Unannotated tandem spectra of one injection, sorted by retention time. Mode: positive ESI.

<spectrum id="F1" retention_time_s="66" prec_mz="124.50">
<masses>59.050 118.087 65.040 73.065 91.055 58.066 121.030 55.055 69.071 77.039</masses>
<heights>100 92 52 48 43 38 36 32 31 24</heights>
</spectrum>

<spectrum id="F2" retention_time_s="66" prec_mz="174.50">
<masses>149.022 163.040 77.038 93.066 84.959 141.959 115.053 135.102 73.064 129.069</masses>
<heights>100 65 40 39 36 35 35 33 31 30</heights>
</spectrum>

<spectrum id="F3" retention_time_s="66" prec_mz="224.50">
<masses>205.159 149.023 220.183 219.174 145.099 111.117 159.067 129.069 165.059 206.161</masses>
<heights>100 47 37 28 24 20 19 19 18 16</heights>
</spectrum>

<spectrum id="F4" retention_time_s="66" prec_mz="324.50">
<masses>197.930 112.897 311.295 317.119 207.030 69.070 98.985 199.170 303.188 153.066</masses>
<heights>100 93 65 61 55 51 51 50 47 42</heights>
</spectrum>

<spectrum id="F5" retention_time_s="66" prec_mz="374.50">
<masses>355.072 371.105 267.001 356.072 357.067 149.025 372.103 73.047 268.999 268.004</masses>
<heights>100 58 57 51 35 32 24 22 15 13</heights>
</spectrum>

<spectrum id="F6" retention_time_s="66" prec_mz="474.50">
<masses>445.119 341.018 429.090 446.124 430.088 447.115 221.083 369.119 342.019 343.018</masses>
<heights>100 85 77 41 38 37 30 29 23 22</heights>
</spectrum>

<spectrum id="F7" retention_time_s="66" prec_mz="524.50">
<masses>281.052 503.112 519.142 520.144 282.052 221.088 283.053 505.103 521.141 415.039</masses>
<heights>100 49 48 36 35 28 27 26 23 23</heights>
</spectrum>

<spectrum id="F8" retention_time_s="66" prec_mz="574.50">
<masses>114.893 112.899 355.076 221.086 535.185 336.690 295.114 222.083 281.056 358.681</masses>
<heights>100 73 71 67 58 49 49 48 45 44</heights>
</spectrum>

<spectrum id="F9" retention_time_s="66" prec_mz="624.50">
<masses>610.184 355.073 611.188 612.185 356.073 281.052 357.071 221.083 613.194 614.186</masses>
<heights>100 79 48 35 32 18 18 18 15 13</heights>
</spectrum>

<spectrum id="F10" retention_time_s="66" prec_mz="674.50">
<masses>429.086 430.089 221.087 355.073 336.685 431.083 112.895 474.565 341.020 357.077</masses>
<heights>100 42 41 41 39 34 33 28 27 26</heights>
</spectrum>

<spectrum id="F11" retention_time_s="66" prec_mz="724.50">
<masses>701.215 112.894 705.127 632.431 464.532 338.677 262.756 706.133 636.407 708.335</masses>
<heights>100 81 78 74 68 58 58 51 48 45</heights>
</spectrum>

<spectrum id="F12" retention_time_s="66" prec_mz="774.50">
<masses>758.221 759.233 761.234 762.204 760.190 281.048 112.895 772.309 764.330 341.016</masses>
<heights>100 91 71 59 44 39 38 29 27 24</heights>
</spectrum>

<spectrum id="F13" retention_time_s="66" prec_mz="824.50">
<masses>620.523 112.895 355.069 822.280 771.403 708.378 644.467 634.425 626.623 565.539</masses>
<heights>100 89 68 51 50 47 45 45 45 42</heights>
</spectrum>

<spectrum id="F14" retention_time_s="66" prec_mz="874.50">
<masses>112.896 668.492 114.892 526.523 670.394 484.549 706.367 649.575 753.586 682.413</masses>
<heights>100 60 49 46 39 37 35 34 27 26</heights>
</spectrum>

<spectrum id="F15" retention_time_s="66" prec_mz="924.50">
<masses>922.011 710.339 906.236 112.896 696.381 694.406 564.475 914.212 907.316 786.277</masses>
<heights>100 62 44 43 39 39 35 29 29 27</heights>
</spectrum>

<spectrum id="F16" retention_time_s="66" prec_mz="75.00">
<masses>59.048 69.043 55.053 56.047 53.001 61.037 60.044 53.038 65.039 58.064</masses>
<heights>100 37 14 13 12 11 10 9 8 8</heights>
</spectrum>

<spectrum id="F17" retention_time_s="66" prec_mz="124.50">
<masses>118.085 59.049 58.064 73.064 65.038 77.038 91.052 81.069 72.081 55.054</masses>
<heights>100 72 59 40 39 39 37 28 24 23</heights>
</spectrum>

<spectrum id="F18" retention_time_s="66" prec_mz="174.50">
<masses>149.024 163.039 55.053 84.959 91.053 115.052 77.038 141.957 107.084 69.070</masses>
<heights>100 65 48 42 39 39 36 36 36 35</heights>
</spectrum>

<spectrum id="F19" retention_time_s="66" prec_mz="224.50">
<masses>205.159 149.023 220.179 129.070 219.171 69.069 165.055 93.069 217.192 91.052</masses>
<heights>100 61 52 26 25 22 21 20 20 20</heights>
</spectrum>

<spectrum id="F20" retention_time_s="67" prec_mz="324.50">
<masses>112.895 279.137 159.117 197.923 309.190 98.984 95.085 223.062 111.116 114.893</masses>
<heights>100 69 66 65 49 45 42 42 38 37</heights>
</spectrum>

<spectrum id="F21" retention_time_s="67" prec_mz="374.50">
<masses>355.069 266.998 371.101 356.069 149.023 357.065 372.102 73.046 268.000 268.998</masses>
<heights>100 58 58 36 25 24 23 19 14 12</heights>
</spectrum>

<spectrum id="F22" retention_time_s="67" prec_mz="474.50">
<masses>341.016 147.065 342.016 207.031 429.087 445.116 221.084 281.047 343.018 431.084</masses>
<heights>100 51 48 43 42 40 40 39 31 23</heights>
</spectrum>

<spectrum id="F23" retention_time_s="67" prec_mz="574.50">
<masses>553.210 371.113 112.897 296.102 334.681 221.085 222.084 568.545 369.121 508.559</masses>
<heights>100 99 97 94 89 77 72 72 70 62</heights>
</spectrum>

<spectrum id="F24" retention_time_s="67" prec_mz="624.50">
<masses>610.180 355.074 611.185 612.182 221.085 357.068 613.189 356.072 281.053 295.108</masses>
<heights>100 94 72 55 33 29 26 26 15 13</heights>
</spectrum>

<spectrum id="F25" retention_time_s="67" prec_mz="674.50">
<masses>429.088 341.019 431.096 112.894 355.067 356.068 221.084 281.046 342.024 114.895</masses>
<heights>100 85 63 61 43 37 35 35 35 26</heights>
</spectrum>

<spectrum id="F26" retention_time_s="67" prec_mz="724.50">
<masses>112.892 260.762 336.683 484.564 114.891 632.420 568.515 486.559 264.756 338.695</masses>
<heights>100 50 46 45 32 29 21 19 19 16</heights>
</spectrum>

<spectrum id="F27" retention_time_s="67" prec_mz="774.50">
<masses>758.216 763.218 760.214 759.234 112.897 623.636 761.230 772.277 281.051 652.450</masses>
<heights>100 74 72 70 30 30 26 19 18 17</heights>
</spectrum>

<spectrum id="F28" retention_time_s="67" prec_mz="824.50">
<masses>112.896 640.430 694.421 678.379 644.452 616.420 570.513 114.895 728.399 710.354</masses>
<heights>100 77 53 52 51 50 48 43 41 40</heights>
</spectrum>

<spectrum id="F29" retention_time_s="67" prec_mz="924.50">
<masses>906.282 908.268 922.015 907.286 706.456 112.895 556.478 712.339 909.281 905.274</masses>
<heights>100 74 64 47 41 40 31 29 27 27</heights>
</spectrum>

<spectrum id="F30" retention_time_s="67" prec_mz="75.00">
<masses>59.049 69.045 53.002 60.050 55.055 61.030 65.041 63.020 73.064 70.066</masses>
<heights>100 61 22 15 12 9 8 8 7 7</heights>
</spectrum>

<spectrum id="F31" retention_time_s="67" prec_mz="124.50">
<masses>118.085 59.048 73.063 77.036 58.065 91.053 65.038 55.053 79.052 72.079</masses>
<heights>100 53 43 32 28 25 24 20 18 18</heights>
</spectrum>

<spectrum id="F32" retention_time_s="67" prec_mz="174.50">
<masses>149.023 163.037 81.067 84.958 95.084 110.006 141.960 91.053 107.084 97.968</masses>
<heights>100 41 40 39 37 36 35 34 30 30</heights>
</spectrum>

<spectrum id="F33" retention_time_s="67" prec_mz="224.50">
<masses>205.157 149.023 91.055 129.070 77.039 69.070 219.175 145.099 121.028 93.071</masses>
<heights>100 71 43 42 39 32 32 32 31 29</heights>
</spectrum>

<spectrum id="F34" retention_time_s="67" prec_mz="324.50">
<masses>112.896 197.926 98.984 199.171 209.027 251.127 225.073 204.086 111.117 281.053</masses>
<heights>100 72 54 53 49 40 38 36 36 36</heights>
</spectrum>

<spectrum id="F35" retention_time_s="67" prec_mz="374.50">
<masses>355.068 266.997 371.099 356.068 149.021 357.064 267.997 372.098 250.964 73.045</masses>
<heights>100 70 47 37 28 22 22 22 18 15</heights>
</spectrum>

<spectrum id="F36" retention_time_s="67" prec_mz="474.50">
<masses>445.118 341.018 429.090 446.117 342.020 221.086 369.119 147.066 430.091 447.114</masses>
<heights>100 82 52 43 30 29 27 27 25 22</heights>
</spectrum>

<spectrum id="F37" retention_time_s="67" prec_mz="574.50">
<masses>552.220 221.084 112.895 295.104 114.894 535.195 262.755 212.838 560.359 551.221</masses>
<heights>100 98 89 67 55 49 43 41 33 33</heights>
</spectrum>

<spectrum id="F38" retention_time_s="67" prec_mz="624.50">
<masses>610.179 355.067 612.180 611.182 356.069 221.082 613.176 281.049 112.893 357.065</masses>
<heights>100 74 62 54 23 23 18 15 14 13</heights>
</spectrum>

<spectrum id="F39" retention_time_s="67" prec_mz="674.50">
<masses>429.087 431.084 355.067 341.019 430.089 221.080 343.012 112.893 262.754 336.692</masses>
<heights>100 62 61 53 52 50 46 44 36 32</heights>
</spectrum>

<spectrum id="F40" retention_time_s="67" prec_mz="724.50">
<masses>112.894 114.892 712.252 705.151 336.695 702.221 264.760 562.494 484.564 334.698</masses>
<heights>100 40 33 28 25 22 20 20 18 17</heights>
</spectrum>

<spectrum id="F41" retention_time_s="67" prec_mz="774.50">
<masses>758.221 281.051 759.243 760.248 429.103 644.523 538.486 526.532 503.111 765.323</masses>
<heights>100 61 53 43 35 26 24 24 23 21</heights>
</spectrum>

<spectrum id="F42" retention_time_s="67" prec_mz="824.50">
<masses>112.897 766.573 336.694 114.895 656.390 810.312 804.445 804.782 570.520 565.492</masses>
<heights>100 58 48 41 40 39 39 39 33 33</heights>
</spectrum>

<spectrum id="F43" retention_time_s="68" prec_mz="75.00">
<masses>59.049 69.045 53.002 60.052 70.066 61.029 55.055 53.039 72.082 68.050</masses>
<heights>100 29 11 10 10 9 8 6 6 5</heights>
</spectrum>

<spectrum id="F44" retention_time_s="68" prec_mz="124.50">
<masses>59.050 118.087 91.053 73.066 58.065 65.039 121.029 81.070 77.038 79.054</masses>
<heights>100 94 50 46 43 43 35 33 31 29</heights>
</spectrum>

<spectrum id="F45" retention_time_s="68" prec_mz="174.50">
<masses>149.024 68.982 163.041 91.055 77.040 69.071 110.008 127.025 67.055 135.100</masses>
<heights>100 54 43 40 37 36 34 34 33 33</heights>
</spectrum>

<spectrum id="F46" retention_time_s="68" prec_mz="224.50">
<masses>205.160 149.025 220.183 219.177 206.162 129.071 159.066 177.055 221.187 147.119</masses>
<heights>100 53 44 26 24 24 21 17 14 14</heights>
</spectrum>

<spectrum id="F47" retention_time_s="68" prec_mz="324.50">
<masses>317.115 305.176 205.085 112.892 233.040 197.926 290.132 199.171 98.982 169.100</masses>
<heights>100 92 85 85 78 72 63 60 58 57</heights>
</spectrum>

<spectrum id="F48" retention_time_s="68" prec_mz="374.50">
<masses>355.068 266.997 371.100 356.070 357.063 149.022 372.099 267.997 73.046 268.993</masses>
<heights>100 68 54 47 28 27 25 23 22 14</heights>
</spectrum>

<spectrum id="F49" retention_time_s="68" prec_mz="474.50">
<masses>445.121 341.019 429.089 446.117 447.117 221.087 342.021 369.121 430.085 147.066</masses>
<heights>100 80 68 46 37 33 30 30 30 22</heights>
</spectrum>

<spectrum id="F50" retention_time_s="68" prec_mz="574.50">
<masses>112.894 221.085 370.125 114.891 147.066 212.844 222.082 538.696 534.189 338.698</masses>
<heights>100 78 43 41 40 33 30 26 26 26</heights>
</spectrum>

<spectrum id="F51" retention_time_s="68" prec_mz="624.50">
<masses>610.187 355.066 611.180 612.184 356.071 221.085 357.068 281.050 613.176 614.198</masses>
<heights>100 80 79 53 26 25 18 18 16 13</heights>
</spectrum>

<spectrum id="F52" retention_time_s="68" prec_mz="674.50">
<masses>429.090 341.017 112.897 431.080 430.090 626.504 355.069 342.023 207.038 343.004</masses>
<heights>100 65 58 43 40 39 35 26 25 23</heights>
</spectrum>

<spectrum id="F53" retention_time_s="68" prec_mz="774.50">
<masses>758.229 759.216 761.226 760.218 112.894 762.242 281.054 503.104 114.894 504.113</masses>
<heights>100 96 60 56 36 28 19 17 16 14</heights>
</spectrum>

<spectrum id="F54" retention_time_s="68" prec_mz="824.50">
<masses>112.895 355.069 800.601 508.543 114.891 486.569 756.384 643.607 505.090 221.075</masses>
<heights>100 86 78 62 62 50 50 46 41 41</heights>
</spectrum>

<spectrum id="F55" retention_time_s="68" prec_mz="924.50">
<masses>922.029 907.276 909.419 906.263 910.278 908.269 112.899 913.281 872.369 922.273</masses>
<heights>100 48 45 40 40 30 24 20 20 18</heights>
</spectrum>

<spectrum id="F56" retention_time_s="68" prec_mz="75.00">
<masses>59.050 69.044 55.054 53.002 61.032 60.050 53.037 65.040 58.029 51.022</masses>
<heights>100 38 19 17 16 11 10 8 7 7</heights>
</spectrum>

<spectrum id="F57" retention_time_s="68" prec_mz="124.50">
<masses>118.086 59.050 73.066 110.010 91.055 65.040 55.055 121.032 58.067 68.983</masses>
<heights>100 96 53 44 38 34 33 33 31 29</heights>
</spectrum>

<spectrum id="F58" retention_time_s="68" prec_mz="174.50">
<masses>149.022 110.009 127.022 68.983 163.039 141.957 129.039 84.961 135.103 73.065</masses>
<heights>100 67 61 52 49 35 29 29 28 24</heights>
</spectrum>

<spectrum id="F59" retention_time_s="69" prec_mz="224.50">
<masses>205.159 149.022 220.183 219.175 159.065 217.178 111.118 209.155 129.069 206.165</masses>
<heights>100 58 48 38 23 20 20 18 17 17</heights>
</spectrum>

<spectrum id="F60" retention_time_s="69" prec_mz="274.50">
<masses>149.023 150.026 205.089 255.177 259.208 235.208 229.215 121.029 270.277 256.262</masses>
<heights>100 12 10 3 3 3 3 3 3 3</heights>
</spectrum>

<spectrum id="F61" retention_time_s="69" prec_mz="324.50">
<masses>197.927 295.226 317.111 307.242 304.167 199.164 174.990 112.892 305.237 293.878</masses>
<heights>100 65 63 62 61 60 58 55 52 51</heights>
</spectrum>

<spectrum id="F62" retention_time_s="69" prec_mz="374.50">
<masses>355.069 266.998 371.100 356.070 149.022 267.998 357.068 268.994 281.053 372.099</masses>
<heights>100 82 45 36 34 27 24 18 18 17</heights>
</spectrum>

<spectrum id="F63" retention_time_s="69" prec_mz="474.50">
<masses>341.016 445.118 429.080 342.020 447.117 147.064 221.083 343.017 295.097 73.045</masses>
<heights>100 77 46 41 33 32 30 28 25 25</heights>
</spectrum>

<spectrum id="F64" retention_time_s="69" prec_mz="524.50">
<masses>281.050 503.105 519.143 282.049 520.136 415.039 221.084 341.015 147.064 326.964</masses>
<heights>100 37 26 24 21 20 18 18 17 15</heights>
</spectrum>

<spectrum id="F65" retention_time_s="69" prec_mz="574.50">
<masses>221.085 112.896 114.894 552.236 317.120 534.197 295.105 557.108 354.695 553.208</masses>
<heights>100 83 70 59 44 44 40 39 39 39</heights>
</spectrum>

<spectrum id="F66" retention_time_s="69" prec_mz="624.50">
<masses>610.184 355.070 611.185 612.184 613.189 356.074 357.069 221.088 281.052 112.896</masses>
<heights>100 74 51 48 20 19 18 18 14 14</heights>
</spectrum>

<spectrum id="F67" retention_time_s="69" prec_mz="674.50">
<masses>112.896 341.022 429.086 221.082 343.022 356.072 281.043 355.065 431.087 114.893</masses>
<heights>100 70 67 59 53 41 38 37 35 34</heights>
</spectrum>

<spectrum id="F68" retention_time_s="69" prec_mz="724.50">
<masses>705.148 447.154 112.895 340.699 114.892 720.171 719.694 716.318 700.706 702.267</masses>
<heights>100 69 68 52 51 50 50 50 50 50</heights>
</spectrum>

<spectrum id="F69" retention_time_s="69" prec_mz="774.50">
<masses>758.220 759.231 112.894 760.210 281.047 114.891 761.203 503.105 768.644 767.470</masses>
<heights>100 64 48 47 28 26 24 21 14 14</heights>
</spectrum>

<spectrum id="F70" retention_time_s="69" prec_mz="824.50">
<masses>112.895 355.076 760.335 672.405 808.381 356.074 114.892 221.083 300.820 116.890</masses>
<heights>100 48 47 44 36 32 30 19 15 14</heights>
</spectrum>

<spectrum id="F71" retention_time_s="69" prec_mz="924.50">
<masses>906.249 922.011 912.283 909.244 907.260 429.101 112.898 908.259 908.355 883.760</masses>
<heights>100 48 33 29 29 23 19 18 14 14</heights>
</spectrum>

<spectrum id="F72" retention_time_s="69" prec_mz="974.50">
<masses>112.895 114.891 968.217 940.271 866.307 762.455 546.506 902.308 872.357 310.838</masses>
<heights>100 74 48 48 46 43 36 35 34 31</heights>
</spectrum>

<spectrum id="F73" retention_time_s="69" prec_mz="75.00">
<masses>59.049 69.045 53.002 61.029 55.053 53.039 65.038 60.050 51.024 50.015</masses>
<heights>100 21 14 11 10 8 8 7 5 5</heights>
</spectrum>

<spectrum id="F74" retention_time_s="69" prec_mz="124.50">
<masses>118.086 59.048 91.053 65.038 110.007 73.063 68.981 121.028 55.054 77.039</masses>
<heights>100 82 60 57 49 45 44 32 32 29</heights>
</spectrum>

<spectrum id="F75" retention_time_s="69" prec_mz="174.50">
<masses>110.009 149.025 163.038 68.981 127.022 129.031 161.096 86.991 91.053 141.957</masses>
<heights>100 91 88 80 76 66 45 41 39 37</heights>
</spectrum>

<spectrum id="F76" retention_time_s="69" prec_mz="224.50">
<masses>205.159 149.023 220.179 219.175 129.071 206.160 111.117 177.128 145.100 127.023</masses>
<heights>100 48 36 21 21 18 13 13 13 13</heights>
</spectrum>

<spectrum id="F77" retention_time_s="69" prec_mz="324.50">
<masses>197.926 309.181 207.031 251.042 112.896 311.321 155.071 199.168 149.024 289.114</masses>
<heights>100 69 54 49 47 37 37 34 33 32</heights>
</spectrum>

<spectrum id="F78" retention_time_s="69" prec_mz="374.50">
<masses>355.069 267.000 371.100 356.070 357.067 149.023 267.998 268.997 372.100 73.048</masses>
<heights>100 73 46 43 29 28 27 22 16 16</heights>
</spectrum>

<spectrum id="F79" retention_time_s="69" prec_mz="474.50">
<masses>341.019 445.120 429.089 342.018 221.083 369.121 147.065 446.122 343.018 295.104</masses>
<heights>100 62 55 42 37 35 30 29 27 23</heights>
</spectrum>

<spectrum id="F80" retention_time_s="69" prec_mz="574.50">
<masses>552.225 112.897 355.075 221.082 114.893 281.050 223.080 222.081 370.116 557.091</masses>
<heights>100 93 67 63 62 59 58 58 53 53</heights>
</spectrum>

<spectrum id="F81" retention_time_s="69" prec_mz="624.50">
<masses>610.187 355.070 611.188 612.187 613.191 356.072 281.055 357.072 221.087 619.690</masses>
<heights>100 56 51 44 22 16 12 12 12 8</heights>
</spectrum>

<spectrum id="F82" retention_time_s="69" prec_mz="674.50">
<masses>429.089 355.071 341.020 112.895 400.983 342.021 430.080 221.085 432.091 281.046</masses>
<heights>100 89 84 73 66 60 59 49 38 38</heights>
</spectrum>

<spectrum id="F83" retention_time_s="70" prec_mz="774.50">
<masses>758.212 759.216 760.225 761.221 112.893 770.524 760.514 752.318 114.894 300.808</masses>
<heights>100 86 71 45 28 14 14 14 12 10</heights>
</spectrum>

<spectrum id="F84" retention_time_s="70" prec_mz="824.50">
<masses>112.896 355.069 672.441 648.503 114.894 370.120 645.553 338.683 295.105 416.021</masses>
<heights>100 49 38 37 34 28 28 27 25 22</heights>
</spectrum>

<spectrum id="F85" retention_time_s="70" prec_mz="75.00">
<masses>59.049 69.044 55.053 61.028 53.000 51.024 60.049 72.079 53.039 65.038</masses>
<heights>100 39 22 22 16 13 10 9 9 6</heights>
</spectrum>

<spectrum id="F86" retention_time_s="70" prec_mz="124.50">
<masses>118.086 59.048 68.981 58.066 65.039 73.065 77.038 110.009 91.055 81.069</masses>
<heights>100 73 73 71 54 48 47 45 37 35</heights>
</spectrum>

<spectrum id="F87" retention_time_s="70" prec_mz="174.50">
<masses>68.982 149.023 110.007 127.024 163.038 83.035 66.018 86.990 93.062 129.031</masses>
<heights>100 77 72 57 39 37 37 36 34 33</heights>
</spectrum>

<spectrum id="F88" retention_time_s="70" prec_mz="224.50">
<masses>205.159 149.022 159.065 220.183 219.176 93.069 127.023 206.161 91.055 165.059</masses>
<heights>100 65 41 40 32 28 27 23 21 21</heights>
</spectrum>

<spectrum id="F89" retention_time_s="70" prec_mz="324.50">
<masses>197.930 249.123 112.896 111.117 114.892 207.030 223.063 243.192 317.121 319.205</masses>
<heights>100 69 56 51 45 43 39 37 37 28</heights>
</spectrum>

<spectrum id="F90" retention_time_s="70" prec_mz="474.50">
<masses>341.020 445.121 429.090 342.021 343.017 147.068 221.087 446.123 281.055 430.090</masses>
<heights>100 57 40 39 30 28 26 24 23 23</heights>
</spectrum>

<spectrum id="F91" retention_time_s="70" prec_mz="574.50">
<masses>551.212 112.897 221.082 114.893 369.134 295.106 557.328 552.205 207.049 358.683</masses>
<heights>100 90 68 56 30 30 30 29 27 24</heights>
</spectrum>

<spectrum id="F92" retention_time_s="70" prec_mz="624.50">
<masses>610.178 611.183 355.066 612.178 613.176 356.075 357.066 221.081 281.052 614.174</masses>
<heights>100 61 60 51 25 20 15 14 13 9</heights>
</spectrum>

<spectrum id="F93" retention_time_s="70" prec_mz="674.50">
<masses>429.086 341.017 112.894 221.082 654.096 355.062 661.670 430.079 356.073 431.078</masses>
<heights>100 58 52 41 37 33 33 28 27 23</heights>
</spectrum>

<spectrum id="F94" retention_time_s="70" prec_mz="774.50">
<masses>759.221 758.218 760.237 112.896 761.231 114.892 772.295 281.055 503.133 762.241</masses>
<heights>100 77 70 26 24 20 19 18 17 12</heights>
</spectrum>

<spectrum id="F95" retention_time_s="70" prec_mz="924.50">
<masses>906.242 922.008 908.268 905.827 914.647 112.893 907.260 912.380 911.257 114.890</masses>
<heights>100 60 54 48 41 35 35 32 32 31</heights>
</spectrum>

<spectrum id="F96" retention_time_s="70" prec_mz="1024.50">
<masses>112.898 1010.497 1016.337 1015.473 612.664 302.809 900.658 1015.351 1013.327 1010.302</masses>
<heights>100 81 50 49 48 48 47 37 37 37</heights>
</spectrum>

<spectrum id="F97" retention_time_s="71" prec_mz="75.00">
<masses>59.050 69.046 53.002 61.030 72.080 55.054 60.046 65.039 57.067 58.068</masses>
<heights>100 34 18 10 9 8 8 6 6 6</heights>
</spectrum>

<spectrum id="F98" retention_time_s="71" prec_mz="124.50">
<masses>118.085 68.981 59.049 58.064 110.008 73.064 91.053 121.027 65.038 84.080</masses>
<heights>100 84 81 69 52 47 45 44 42 38</heights>
</spectrum>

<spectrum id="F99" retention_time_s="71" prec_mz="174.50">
<masses>110.008 68.981 127.023 149.025 163.040 129.037 128.022 86.991 84.958 83.033</masses>
<heights>100 85 69 60 49 38 32 30 28 28</heights>
</spectrum>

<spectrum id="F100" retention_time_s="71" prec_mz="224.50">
<masses>205.159 149.022 220.182 219.172 127.024 165.054 159.064 206.163 177.129 129.069</masses>
<heights>100 68 36 35 27 27 24 21 21 18</heights>
</spectrum>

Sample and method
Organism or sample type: Homo sapiens
MS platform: TripleTOF 5600+
Study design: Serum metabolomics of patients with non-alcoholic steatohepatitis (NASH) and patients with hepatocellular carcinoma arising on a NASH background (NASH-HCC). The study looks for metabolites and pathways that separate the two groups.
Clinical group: NASH with hepatocellular carcinoma
Method: SWATH positive mode
Material: serum
Title: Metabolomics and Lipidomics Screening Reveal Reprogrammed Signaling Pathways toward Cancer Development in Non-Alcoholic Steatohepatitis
